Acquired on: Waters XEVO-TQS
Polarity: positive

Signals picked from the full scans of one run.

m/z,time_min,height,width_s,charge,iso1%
132.695,9.72,3.2e6,14,-,-
226.718,9.72,3.2e6,15,-,-
134.807,9.72,2.7e6,7,-,-
133.975,9.74,3.7e6,26,-,-
191.323,9.74,3.2e6,14,-,-
104.148,9.74,3.1e6,19,-,-
60.497,9.74,2.7e6,7,-,-
100.180,9.76,3.5e6,11,-,-
131.799,9.76,3.5e6,9,-,-
128.214,9.76,3.2e6,7,-,-
141.015,9.76,3.1e6,4,-,-
226.910,9.76,2.8e6,5,-,-
87.955,9.77,3.8e6,5,-,-
140.695,9.77,3.6e6,7,-,-
127.638,9.77,3.4e6,27,-,-
141.399,9.77,3.3e6,15,-,-
149.848,9.77,3.2e6,9,-,-
282.851,9.79,3.4e6,6,-,-
127.830,9.81,3.7e6,21,-,-
97.556,9.81,3.6e6,22,-,-
104.020,9.81,3.0e6,12,-,-
150.104,9.83,3.4e6,14,-,-
73.426,9.84,3.1e6,11,-,-
144.536,9.84,2.9e6,7,-,-
133.079,9.86,3.3e6,9,-,-
198.748,9.86,3.1e6,21,-,-
98.260,9.86,2.9e6,7,-,-
149.784,9.88,3.1e6,4,-,-
130.070,9.91,3.6e6,16,-,-
